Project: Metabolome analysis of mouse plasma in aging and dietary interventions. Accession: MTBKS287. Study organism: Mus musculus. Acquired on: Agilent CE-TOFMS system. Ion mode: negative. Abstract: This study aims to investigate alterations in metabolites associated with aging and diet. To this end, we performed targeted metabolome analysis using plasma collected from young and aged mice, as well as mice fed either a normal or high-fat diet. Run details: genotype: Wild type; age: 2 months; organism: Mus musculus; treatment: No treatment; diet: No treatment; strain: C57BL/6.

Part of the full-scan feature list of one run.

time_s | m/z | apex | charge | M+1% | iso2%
1282 | 118.174 | 2.0e3 | - | - | -
1282 | 121.421 | 1.8e3 | - | - | -
1283 | 58.644 | 4.1e3 | - | - | -
1283 | 92.337 | 2.8e3 | - | - | -
1284 | 120.781 | 2.7e3 | - | - | -
1285 | 120.806 | 2.8e3 | - | - | -
1285 | 61.264 | 2.0e3 | - | - | -
1285 | 106.019 | 1.9e3 | - | - | -
1285 | 61.670 | 1.5e3 | - | - | -
1286 | 118.200 | 2.0e3 | - | - | -
1286 | 120.940 | 2.4e3 | - | - | -
1286 | 61.392 | 1.9e3 | - | - | -
1286 | 61.720 | 1.5e3 | - | - | -
1287 | 118.738 | 1.8e3 | - | - | -
1288 | 60.185 | 6.7e3 | - | - | -
1289 | 92.315 | 3.3e3 | - | - | -
1289 | 61.524 | 1.6e3 | - | - | -
1290 | 62.023 | 2.5e3 | - | - | -
1290 | 60.231 | 5.9e3 | - | - | -
1290 | 120.928 | 2.4e3 | - | - | -
1290 | 61.410 | 1.8e3 | - | - | -
1291 | 92.410 | 2.5e3 | - | - | -
1292 | 59.879 | 8.0e3 | - | - | -
1292 | 60.529 | 3.5e3 | - | - | -
1293 | 60.167 | 6.8e3 | - | - | -
1293 | 60.204 | 6.1e3 | - | - | -
1293 | 682.023 | 1.6e3 | - | - | -
1293 | 92.584 | 1.5e3 | - | - | -
1294 | 294.976 | 2.2e3 | - | - | -
1294 | 118.048 | 1.9e3 | - | - | -
1294 | 118.389 | 1.8e3 | - | - | -
1294 | 94.996 | 1.6e3 | - | - | -
1294 | 60.090 | 9.7e3 | - | - | -
1294 | 119.983 | 6.2e3 | - | - | -
1294 | 92.214 | 4.3e3 | - | - | -
1294 | 120.627 | 3.3e3 | - | - | -
1296 | 94.993 | 1.5e3 | - | - | -
1296 | 118.124 | 1.9e3 | - | - | -
1296 | 124.036 | 1.6e3 | - | - | -
1298 | 121.293 | 2.1e3 | - | - | -
1299 | 119.913 | 7.4e3 | - | - | -
1299 | 120.283 | 5.3e3 | - | - | -
1299 | 120.321 | 4.9e3 | - | - | -
1299 | 58.688 | 4.0e3 | - | - | -
1299 | 96.975 | 1.9e3 | - | - | -
1300 | 61.273 | 2.2e3 | - | - | -
1300 | 118.086 | 2.0e3 | - | - | -
1300 | 106.021 | 1.7e3 | - | - | -
1300 | 155.006 | 1.7e3 | - | - | -
1300 | 121.652 | 1.6e3 | - | - | -
1301 | 58.969 | 4.4e3 | - | - | -
1302 | 120.679 | 2.9e3 | - | - | -
1302 | 61.437 | 1.8e3 | - | - | -
1303 | 119.925 | 7.1e3 | - | - | -
1304 | 61.684 | 1.5e3 | - | - | -
1304 | 119.989 | 6.2e3 | - | - | -
1304 | 58.938 | 4.7e3 | - | - | -
1304 | 103.006 | 2.2e3 | - | - | -
1304 | 118.225 | 2.0e3 | - | - | -
1305 | 58.648 | 3.8e3 | - | - | -
1305 | 120.525 | 3.7e3 | - | - | -
1305 | 118.510 | 1.8e3 | - | - | -
1306 | 60.185 | 6.8e3 | - | - | -
1306 | 60.955 | 2.5e3 | - | - | -
1306 | 119.531 | 1.6e4 | - | - | -
1306 | 394.979 | 1.7e3 | - | - | -
1306 | 137.045 | 1.7e3 | - | - | -
1307 | 60.321 | 5.2e3 | - | - | -
1307 | 58.697 | 4.0e3 | - | - | -
1307 | 94.993 | 1.6e3 | - | - | -
1308 | 59.980 | 1.5e4 | - | - | -
1308 | 120.308 | 4.8e3 | - | - | -
1308 | 91.035 | 2.0e3 | - | - | -
1309 | 120.551 | 3.7e3 | - | - | -
1309 | 120.947 | 2.5e3 | - | - | -
1309 | 61.191 | 2.2e3 | - | - | -
1309 | 61.574 | 1.6e3 | - | - | -
1310 | 60.131 | 8.4e3 | - | - | -
1310 | 60.937 | 2.5e3 | - | - | -
1310 | 120.986 | 2.4e3 | - | - | -
1310 | 121.633 | 1.6e3 | - | - | -
1310 | 58.724 | 4.0e3 | - | - | -
1311 | 58.670 | 4.0e3 | - | - | -
1311 | 60.561 | 3.6e3 | - | - | -
1311 | 121.458 | 1.8e3 | - | - | -
1312 | 60.764 | 2.7e3 | - | - | -
1312 | 94.997 | 1.5e3 | - | - | -
1312 | 294.983 | 2.6e3 | - | - | -
1314 | 60.493 | 3.8e3 | - | - | -
1314 | 118.213 | 1.9e3 | - | - | -
1314 | 118.155 | 2.0e3 | - | - | -
1314 | 118.250 | 1.9e3 | - | - | -
1314 | 118.960 | 1.7e3 | - | - | -
1314 | 92.589 | 1.5e3 | - | - | -
1315 | 61.114 | 2.9e3 | - | - | -
1316 | 61.610 | 1.6e3 | - | - | -
1316 | 120.883 | 2.5e3 | - | - | -
1316 | 118.288 | 1.9e3 | - | - | -
1316 | 106.022 | 1.6e3 | - | - | -
1317 | 118.935 | 1.7e3 | - | - | -
